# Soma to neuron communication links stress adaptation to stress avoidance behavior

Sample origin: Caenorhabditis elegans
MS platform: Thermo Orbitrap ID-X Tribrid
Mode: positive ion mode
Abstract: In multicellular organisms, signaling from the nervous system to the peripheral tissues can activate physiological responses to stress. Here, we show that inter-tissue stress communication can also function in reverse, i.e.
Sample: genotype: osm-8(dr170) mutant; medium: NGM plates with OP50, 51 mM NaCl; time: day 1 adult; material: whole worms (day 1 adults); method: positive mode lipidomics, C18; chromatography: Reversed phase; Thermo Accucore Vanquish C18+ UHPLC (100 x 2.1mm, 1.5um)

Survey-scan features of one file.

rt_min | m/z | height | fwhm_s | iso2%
4.91 | 520.3474 | 1.4e5 | 152 | -
4.91 | 457.2410 | 1.4e5 | 33 | -
4.91 | 274.2740 | 1.3e5 | 300 | -
4.91 | 278.1598 | 1.2e5 | 129 | -
4.91 | 460.2539 | 1.1e5 | 102 | -
4.91 | 460.3268 | 1.1e5 | 249 | -
4.91 | 359.2065 | 1.1e5 | 68 | -
4.91 | 562.3584 | 9.8e4 | 52 | -
4.93 | 339.3257 | 6.1e5 | 6 | -
4.93 | 297.3152 | 5.9e5 | 6 | -
4.93 | 413.3049 | 5.5e5 | 6 | -
4.93 | 422.2748 | 2.4e5 | 259 | -
4.93 | 769.5950 | 2.0e5 | 6 | -
4.93 | 417.2899 | 1.3e5 | 9 | -
4.93 | 725.4525 | 1.1e5 | 9 | -
4.93 | 464.2490 | 1.1e5 | 134 | -
4.93 | 320.1703 | 1.0e5 | 218 | -
4.93 | 508.2752 | 9.8e4 | 237 | -
4.96 | 432.3319 | 3.9e5 | 58 | -
4.96 | 862.5587 | 1.9e5 | 24 | -
4.96 | 377.3027 | 1.7e5 | 6 | -
4.96 | 415.3418 | 1.3e5 | 6 | -
4.96 | 845.5518 | 1.2e5 | 40 | -
4.96 | 888.5956 | 1.0e5 | 12 | -
4.98 | 284.2947 | 8.5e5 | 8 | -
4.98 | 360.2321 | 5.1e5 | 6 | -
4.98 | 400.3785 | 4.6e5 | 8 | -
4.98 | 355.3207 | 4.5e5 | 8 | -
4.98 | 395.3883 | 2.7e5 | 52 | -
4.98 | 766.5008 | 1.9e5 | 12 | -
4.98 | 744.5171 | 1.3e5 | 15 | -
4.98 | 350.2537 | 1.0e5 | 99 | -
4.98 | 393.2980 | 9.8e4 | 11 | -
5.01 | 366.3729 | 3.7e5 | 6 | -
5.03 | 412.4149 | 4.9e5 | 8 | -
5.03 | 788.5437 | 3.3e5 | 30 | -
5.03 | 480.3448 | 3.2e5 | 6 | -
5.03 | 803.0055 | 1.3e5 | 6 | -
5.03 | 863.5621 | 1.0e5 | 29 | -
5.06 | 458.3265 | 4.4e5 | 8 | -
5.06 | 486.3575 | 1.5e5 | 8 | -
5.09 | 529.3441 | 4.1e5 | 8 | -
5.11 | 870.5850 | 1.2e5 | 40 | -
5.11 | 768.5171 | 1.2e5 | 52 | -
5.11 | 428.3006 | 1.0e5 | 96 | -
5.14 | 482.3605 | 3.7e5 | 6 | -
5.14 | 790.5233 | 1.4e5 | 18 | -
5.16 | 824.5437 | 5.3e5 | 11 | -
5.16 | 806.5336 | 3.4e5 | 9 | -
5.16 | 776.5440 | 3.1e5 | 15 | -
5.16 | 844.5481 | 1.8e5 | 44 | -
5.19 | 744.4321 | 9.8e5 | 9 | 15
5.19 | 716.4009 | 8.4e5 | 9 | -
5.19 | 786.4785 | 1.7e5 | 6 | -
5.19 | 618.4089 | 1.1e5 | 26 | -
5.19 | 909.5661 | 1.1e5 | 18 | -
5.19 | 790.5585 | 1.0e5 | 35 | -
5.21 | 1150.2355 | 7.1e5 | 9 | -
5.21 | 766.8248 | 6.2e5 | 9 | -
5.21 | 377.2661 | 4.0e5 | 9 | -
5.21 | 617.9081 | 3.5e5 | 9 | -
5.21 | 757.4271 | 3.4e5 | 9 | -
5.21 | 575.3706 | 2.9e5 | 8 | -
5.21 | 868.5695 | 2.1e5 | 62 | -
5.21 | 617.6573 | 1.9e5 | 8 | -
5.21 | 1234.3074 | 1.6e5 | 14 | -
5.24 | 400.3421 | 5.1e5 | 8 | -
5.24 | 512.3946 | 3.4e5 | 9 | -
5.24 | 823.2072 | 2.8e5 | 17 | -
5.24 | 438.3488 | 1.6e5 | 59 | -
5.24 | 1151.7408 | 1.3e5 | 6 | -
5.24 | 269.1386 | 1.2e5 | 114 | -
5.24 | 576.1230 | 1.0e5 | 11 | -
5.26 | 746.4967 | 1.9e5 | 8 | -
5.29 | 866.5542 | 2.7e5 | 11 | -
5.29 | 346.2588 | 1.1e5 | 148 | -
5.31 | 460.2904 | 2.4e5 | 310 | -
5.31 | 758.5325 | 2.1e5 | 11 | -
5.34 | 412.3785 | 9.3e5 | 6 | -
5.34 | 772.5121 | 3.2e5 | 8 | -
5.34 | 450.3576 | 1.5e5 | 65 | -
5.34 | 368.4251 | 1.3e5 | 11 | -
5.34 | 425.3052 | 1.2e5 | 6 | -
5.37 | 359.3157 | 1.8e5 | 8 | -
5.37 | 770.5328 | 1.7e5 | 38 | -
5.37 | 381.2975 | 1.6e5 | 6 | -
5.37 | 463.3008 | 1.4e5 | 6 | -
5.37 | 941.2697 | 1.0e5 | 9 | -
5.37 | 909.2312 | 1.0e5 | 15 | -
5.37 | 706.2044 | 9.9e4 | 6 | -
5.39 | 818.5230 | 2.8e5 | 11 | -
5.39 | 480.2803 | 1.6e5 | 190 | -
5.39 | 546.0177 | 1.0e5 | 6 | -
5.39 | 369.1519 | 1.0e5 | 18 | -
5.42 | 782.5330 | 2.1e5 | 24 | -
5.42 | 384.0835 | 1.1e5 | 12 | -
5.42 | 460.6986 | 1.1e5 | 17 | -
5.42 | 853.1835 | 1.0e5 | 9 | -
5.44 | 767.4934 | 5.6e5 | 8 | -
5.44 | 1149.7339 | 5.2e5 | 8 | -
5.44 | 575.6213 | 3.1e5 | 9 | -
5.44 | 767.8281 | 2.5e5 | 9 | -
5.44 | 1151.2388 | 2.3e5 | 6 | -
5.44 | 794.5330 | 2.3e5 | 14 | -
5.44 | 261.1485 | 1.6e5 | 61 | -
5.44 | 827.5624 | 1.2e5 | 43 | -
5.47 | 478.3890 | 1.0e6 | 49 | -
5.47 | 1065.1603 | 9.6e5 | 6 | -
5.47 | 710.4428 | 6.5e5 | 8 | -
5.47 | 492.4047 | 2.9e5 | 49 | -
5.47 | 533.3343 | 2.6e5 | 6 | -
5.47 | 830.5907 | 2.6e5 | 12 | -
5.47 | 533.5856 | 1.0e5 | 9 | -
5.47 | 778.5593 | 9.9e4 | 8 | -
5.49 | 402.3577 | 9.9e5 | 8 | -
5.49 | 820.5485 | 9.6e5 | 11 | -
5.49 | 588.4471 | 2.1e5 | 6 | -
5.49 | 860.5418 | 1.3e5 | 14 | -
5.49 | 762.5280 | 1.1e5 | 38 | -
5.49 | 313.2010 | 9.8e4 | 111 | -
5.52 | 798.5065 | 6.3e5 | 8 | -
5.52 | 796.5486 | 3.1e5 | 43 | -
5.52 | 846.5854 | 2.5e5 | 23 | -
5.52 | 786.5067 | 1.7e5 | 8 | -
5.52 | 773.5157 | 1.6e5 | 20 | -
5.54 | 756.5022 | 2.3e5 | 8 | -
5.54 | 784.5350 | 1.6e5 | 6 | -
5.57 | 386.2537 | 1.9e5 | 164 | -
5.57 | 512.3063 | 1.1e5 | 29 | -
5.59 | 832.5121 | 9.6e5 | 6 | 15
5.59 | 392.2644 | 3.6e5 | 167 | -
5.59 | 786.5641 | 3.4e5 | 14 | -
5.59 | 837.4669 | 1.8e5 | 6 | -
5.59 | 390.2850 | 1.5e5 | 256 | -
5.59 | 410.2747 | 1.3e5 | 84 | -
5.62 | 642.4645 | 9.0e5 | 8 | 10
5.62 | 393.2976 | 6.5e5 | 9 | -
5.62 | 259.1903 | 3.9e5 | 9 | -
5.62 | 388.3421 | 2.5e5 | 9 | -
5.62 | 458.4202 | 1.8e5 | 9 | -
5.62 | 414.3577 | 1.2e5 | 29 | -
5.62 | 1229.2650 | 1.1e5 | 9 | -
5.62 | 854.5536 | 1.0e5 | 18 | -
5.62 | 430.3890 | 9.6e4 | 8 | -
5.64 | 370.3314 | 4.6e5 | 8 | -
5.64 | 818.5226 | 3.7e5 | 9 | -
5.64 | 446.2747 | 2.6e5 | 283 | -
5.64 | 378.2485 | 2.5e5 | 240 | -
5.64 | 820.0243 | 1.5e5 | 11 | -
5.64 | 799.5316 | 1.3e5 | 14 | -
5.64 | 365.2365 | 1.2e5 | 180 | -
5.64 | 351.2212 | 1.2e5 | 69 | -
5.67 | 850.5406 | 1.9e5 | 8 | -
5.67 | 702.2132 | 1.8e5 | 6 | -
5.67 | 490.3009 | 1.7e5 | 262 | -
5.67 | 502.3372 | 1.2e5 | 68 | -
5.69 | 518.2957 | 1.0e5 | 274 | -
5.72 | 733.9493 | 5.2e5 | 9 | -
5.72 | 402.2485 | 2.6e5 | 434 | -
5.72 | 1466.8914 | 2.4e5 | 8 | 56
5.75 | 774.5066 | 7.7e5 | 12 | -
5.75 | 784.5486 | 6.7e5 | 11 | -
5.75 | 462.2696 | 2.3e5 | 438 | -
5.75 | 415.3568 | 1.4e5 | 6 | -
5.75 | 796.5121 | 1.3e5 | 43 | -
5.75 | 756.5171 | 9.7e4 | 8 | -
5.77 | 524.3709 | 5.1e5 | 8 | -
5.77 | 780.5172 | 2.4e5 | 9 | -
5.77 | 778.5019 | 1.9e5 | 8 | -
5.77 | 330.1911 | 1.8e5 | 266 | -
5.77 | 391.2523 | 1.0e5 | 141 | -
5.77 | 575.3046 | 1.0e5 | 8 | -
5.80 | 338.3418 | 4.1e5 | 11 | -
5.80 | 840.5750 | 3.1e5 | 15 | -
5.80 | 354.3730 | 2.4e5 | 6 | -
5.80 | 584.4520 | 2.0e5 | 6 | -
5.80 | 992.7398 | 1.5e5 | 14 | -
5.80 | 366.2122 | 9.7e4 | 207 | -
5.82 | 679.5617 | 5.3e5 | 8 | -
5.82 | 828.5751 | 3.9e5 | 11 | -
5.82 | 340.2846 | 1.2e5 | 6 | -
5.82 | 374.2901 | 1.2e5 | 269 | -
5.85 | 473.3178 | 1.0e6 | 8 | -
5.85 | 560.4228 | 7.1e5 | 8 | -
5.85 | 518.3759 | 6.6e5 | 8 | -
5.85 | 808.5484 | 3.1e5 | 12 | -
5.85 | 760.5124 | 2.7e5 | 8 | -
5.85 | 574.4385 | 2.2e5 | 8 | -
5.85 | 826.5594 | 2.2e5 | 30 | -
5.85 | 495.3004 | 1.2e5 | 14 | -
5.85 | 302.1598 | 1.1e5 | 198 | -
5.85 | 824.5217 | 1.0e5 | 6 | -
5.87 | 426.4305 | 3.7e5 | 6 | -
5.87 | 531.3713 | 2.0e5 | 6 | -
5.87 | 772.5485 | 1.7e5 | 27 | -
5.87 | 490.3452 | 1.5e5 | 6 | -
5.87 | 400.2693 | 1.3e5 | 253 | -
5.87 | 504.3530 | 1.1e5 | 117 | -
5.90 | 804.5751 | 3.2e5 | 20 | -
5.90 | 790.5590 | 1.8e5 | 17 | -
5.92 | 406.2435 | 5.8e5 | 169 | -
5.92 | 448.2904 | 4.6e5 | 167 | -
5.92 | 430.4253 | 3.2e5 | 8 | -
5.92 | 808.5124 | 2.6e5 | 8 | -
5.92 | 407.3495 | 2.1e5 | 6 | -
5.92 | 688.9533 | 1.9e5 | 15 | -
5.92 | 1376.3982 | 1.4e5 | 18 | -
5.92 | 688.7026 | 1.3e5 | 29 | -
5.92 | 1376.8997 | 1.1e5 | 14 | -
5.92 | 360.2744 | 1.0e5 | 269 | -
5.92 | 484.4359 | 1.0e5 | 9 | -
5.95 | 917.5996 | 2.8e5 | 6 | -
5.95 | 646.6665 | 2.3e5 | 9 | -
5.95 | 862.5562 | 1.8e5 | 11 | -
5.95 | 646.1650 | 1.7e5 | 9 | -
5.95 | 688.4514 | 1.1e5 | 21 | -
5.97 | 861.5517 | 4.4e5 | 9 | -
5.97 | 1291.8249 | 3.1e5 | 11 | -
5.97 | 534.3721 | 1.6e5 | 6 | -
6.00 | 772.4912 | 3.5e5 | 6 | -
6.00 | 489.3128 | 2.1e5 | 6 | -
6.00 | 576.4180 | 2.0e5 | 8 | -
6.00 | 801.5823 | 1.8e5 | 14 | -
6.00 | 846.5637 | 1.3e5 | 37 | -
6.00 | 421.2626 | 1.2e5 | 166 | -
6.00 | 834.5042 | 1.1e5 | 6 | -
6.02 | 804.4688 | 3.8e5 | 8 | 58
6.02 | 450.3061 | 2.2e5 | 164 | -
6.02 | 788.5805 | 2.1e5 | 12 | -
6.05 | 410.3992 | 1.0e6 | 6 | -
6.05 | 416.2642 | 2.1e5 | 195 | -
6.05 | 829.5785 | 1.9e5 | 12 | -
6.05 | 427.2515 | 1.5e5 | 8 | -
6.08 | 476.3294 | 6.2e5 | 8 | -
6.08 | 504.3609 | 5.6e5 | 8 | -
6.08 | 546.4075 | 4.6e5 | 6 | -
6.08 | 459.3024 | 3.8e5 | 8 | -
6.08 | 464.2853 | 3.6e5 | 169 | -
6.08 | 785.5519 | 2.4e5 | 18 | -
6.08 | 517.3557 | 1.6e5 | 6 | -
6.08 | 712.4909 | 1.1e5 | 6 | -
6.08 | 552.3379 | 1.1e5 | 49 | -
6.08 | 409.2631 | 9.9e4 | 129 | -
6.10 | 822.5042 | 5.6e5 | 9 | -
6.10 | 374.2537 | 2.7e5 | 167 | -
6.10 | 290.1962 | 2.4e5 | 348 | -
6.10 | 564.3378 | 9.9e4 | 79 | -
6.13 | 326.3418 | 8.4e5 | 6 | -
6.13 | 302.1962 | 3.5e5 | 167 | -
6.13 | 834.5278 | 2.6e5 | 8 | -
6.13 | 824.5437 | 2.1e5 | 8 | -
6.13 | 464.3216 | 1.1e5 | 277 | -
6.15 | 798.5643 | 8.5e5 | 11 | -
6.15 | 766.5011 | 1.5e5 | 8 | -
6.15 | 516.3164 | 9.9e4 | 129 | -
6.18 | 462.3061 | 2.9e5 | 163 | -
6.18 | 376.2693 | 1.7e5 | 170 | -
6.18 | 474.3424 | 1.1e5 | 218 | -
6.20 | 750.5066 | 6.2e5 | 11 | -
6.20 | 404.2642 | 4.8e5 | 309 | -
6.20 | 861.2174 | 3.2e5 | 11 | -
6.20 | 646.4161 | 3.0e5 | 9 | -
6.20 | 646.1652 | 1.5e5 | 6 | -
6.20 | 426.2697 | 1.3e5 | 87 | -
6.20 | 646.9175 | 1.1e5 | 8 | -
6.20 | 295.1516 | 1.0e5 | 97 | -
6.23 | 380.2278 | 4.2e5 | 347 | -
6.23 | 306.1911 | 3.5e5 | 177 | -
6.23 | 1291.3237 | 2.8e5 | 8 | -
6.23 | 466.3009 | 2.1e5 | 152 | -
6.23 | 604.1294 | 1.9e5 | 6 | -
6.23 | 267.1199 | 1.5e5 | 26 | -
6.23 | 442.2646 | 1.4e5 | 21 | -
6.23 | 383.2044 | 1.4e5 | 33 | -
6.23 | 550.3221 | 1.3e5 | 245 | -
6.23 | 407.2472 | 1.3e5 | 298 | -
6.23 | 578.3533 | 1.1e5 | 61 | -
6.23 | 508.3115 | 1.1e5 | 219 | -
6.23 | 386.2173 | 1.0e5 | 397 | -
6.23 | 435.2700 | 9.9e4 | 38 | -
6.23 | 417.2595 | 9.6e4 | 64 | -
6.25 | 822.5642 | 5.6e5 | 11 | -
6.25 | 1206.7495 | 5.5e5 | 8 | -
6.25 | 408.2591 | 4.7e5 | 169 | -
6.25 | 818.5906 | 4.3e5 | 17 | -
6.25 | 357.1520 | 2.3e5 | 11 | -
6.25 | 368.2278 | 2.2e5 | 84 | -
6.25 | 406.2798 | 2.1e5 | 148 | -
6.25 | 787.5677 | 2.0e5 | 11 | -
6.25 | 294.1911 | 1.9e5 | 175 | -
6.25 | 494.2959 | 1.9e5 | 195 | -
6.25 | 482.2959 | 1.6e5 | 79 | -
6.25 | 419.1888 | 1.5e5 | 9 | -
6.25 | 421.2547 | 1.5e5 | 11 | -
6.25 | 474.3059 | 1.5e5 | 108 | -
6.25 | 411.1990 | 1.5e5 | 21 | -
6.25 | 336.2380 | 1.4e5 | 157 | -
6.25 | 271.1149 | 1.3e5 | 143 | -
6.25 | 483.2561 | 1.3e5 | 41 | -
6.25 | 453.2096 | 1.3e5 | 14 | -
6.25 | 488.3217 | 1.3e5 | 164 | -
6.25 | 423.1990 | 1.2e5 | 20 | -
6.25 | 416.2279 | 1.2e5 | 228 | -
6.25 | 538.3222 | 1.2e5 | 105 | -
6.25 | 369.1519 | 1.2e5 | 14 | -
6.25 | 281.0995 | 1.1e5 | 38 | -
6.25 | 451.2646 | 1.1e5 | 18 | -
6.25 | 457.2045 | 1.1e5 | 14 | -
6.25 | 502.3008 | 1.0e5 | 72 | -
6.25 | 437.2145 | 1.0e5 | 18 | -
6.25 | 517.2622 | 1.0e5 | 21 | -
6.25 | 413.2151 | 9.7e4 | 27 | -
6.28 | 419.3495 | 6.3e5 | 8 | -
6.28 | 804.8354 | 4.4e5 | 9 | -
6.28 | 332.2068 | 3.7e5 | 263 | -
6.28 | 319.3359 | 3.1e5 | 9 | -
6.28 | 960.1121 | 2.8e5 | 9 | -
6.28 | 438.2696 | 2.3e5 | 82 | -
6.28 | 433.2544 | 1.8e5 | 11 | -
6.28 | 806.5322 | 1.7e5 | 9 | -
6.28 | 504.3166 | 1.7e5 | 135 | -
6.28 | 518.3321 | 1.6e5 | 145 | -
6.28 | 489.2306 | 1.5e5 | 11 | -
6.28 | 377.2285 | 1.5e5 | 21 | -
6.28 | 534.3272 | 1.5e5 | 163 | -
6.28 | 413.1782 | 1.5e5 | 18 | -
6.28 | 604.3806 | 1.5e5 | 9 | -
6.28 | 436.2904 | 1.4e5 | 120 | -
6.28 | 471.2200 | 1.4e5 | 18 | -
6.28 | 389.2284 | 1.4e5 | 8 | -
6.28 | 355.1730 | 1.3e5 | 59 | -
6.28 | 492.3163 | 1.3e5 | 233 | -
6.28 | 461.2857 | 1.2e5 | 50 | -
6.28 | 332.1704 | 1.2e5 | 251 | -
6.28 | 548.3429 | 1.2e5 | 126 | -
6.28 | 357.1907 | 1.1e5 | 202 | -
6.28 | 513.2670 | 1.1e5 | 33 | -
6.28 | 477.2305 | 1.1e5 | 6 | -
6.28 | 440.4098 | 1.1e5 | 8 | -
6.28 | 441.2464 | 1.1e5 | 93 | -
6.28 | 477.2804 | 1.0e5 | 47 | -
6.28 | 491.2956 | 1.0e5 | 32 | -
6.28 | 458.3112 | 1.0e5 | 218 | -
6.28 | 515.2462 | 1.0e5 | 24 | -
6.28 | 420.2955 | 9.9e4 | 96 | -
6.28 | 395.1676 | 9.9e4 | 27 | -
6.28 | 467.2600 | 9.7e4 | 15 | -
6.30 | 852.5746 | 5.5e5 | 9 | -
6.30 | 350.2173 | 5.3e5 | 172 | -
6.30 | 420.2591 | 4.9e5 | 263 | -
6.30 | 442.4254 | 4.8e5 | 9 | -
6.30 | 465.3182 | 2.6e5 | 20 | -
6.30 | 366.2486 | 1.7e5 | 154 | -
6.30 | 430.3161 | 1.2e5 | 62 | -
6.30 | 337.1621 | 1.1e5 | 72 | -
6.33 | 834.5644 | 4.1e5 | 8 | -
6.33 | 804.5751 | 2.1e5 | 23 | -
6.35 | 788.5223 | 8.2e5 | 9 | 18
6.35 | 418.2799 | 2.5e5 | 186 | -
6.35 | 784.5130 | 2.1e5 | 9 | -
6.35 | 506.3322 | 2.1e5 | 157 | -
6.35 | 424.2541 | 1.8e5 | 149 | -
6.38 | 834.5280 | 3.0e5 | 6 | -
6.40 | 802.5960 | 2.0e5 | 17 | -
6.40 | 328.2119 | 1.2e5 | 158 | -
6.40 | 441.2972 | 1.1e5 | 20 | -
6.43 | 738.5067 | 3.0e5 | 24 | -
6.43 | 842.5905 | 1.3e5 | 14 | -
6.46 | 419.3154 | 3.6e5 | 40 | -
6.46 | 312.3261 | 3.6e5 | 6 | -
6.46 | 388.2693 | 2.9e5 | 254 | -
6.46 | 464.3733 | 2.0e5 | 30 | -
6.46 | 758.4752 | 2.0e5 | 8 | -
6.46 | 798.5041 | 1.5e5 | 17 | -
6.48 | 486.4516 | 7.9e5 | 8 | -
6.48 | 538.3867 | 4.0e5 | 8 | -
6.48 | 488.3945 | 3.8e5 | 21 | -
6.48 | 756.5172 | 1.5e5 | 9 | -
6.48 | 332.2432 | 1.4e5 | 166 | -
6.48 | 803.5992 | 1.0e5 | 12 | -
6.51 | 774.5279 | 2.3e5 | 12 | -
6.51 | 739.5103 | 1.4e5 | 15 | -
6.51 | 369.2265 | 1.1e5 | 157 | -
6.51 | 914.2384 | 1.1e5 | 6 | -
6.53 | 798.5641 | 5.7e5 | 20 | -
6.53 | 808.5490 | 2.3e5 | 11 | -
6.53 | 430.3888 | 1.3e5 | 11 | -
6.53 | 774.5641 | 1.3e5 | 23 | -
6.53 | 299.1853 | 1.2e5 | 335 | -
6.53 | 800.5440 | 9.6e4 | 29 | -
6.56 | 726.5066 | 3.4e5 | 9 | -
6.56 | 385.3311 | 3.4e5 | 9 | -
6.56 | 688.4911 | 2.2e5 | 9 | -
6.56 | 960.1121 | 2.1e5 | 12 | -
6.56 | 273.1333 | 1.1e5 | 204 | -
6.58 | 814.5380 | 8.5e5 | 9 | 19
6.58 | 838.5587 | 6.2e5 | 9 | -
6.58 | 338.3417 | 3.1e5 | 9 | -
6.58 | 1261.7880 | 1.7e5 | 6 | -
6.58 | 930.5230 | 1.5e5 | 8 | -
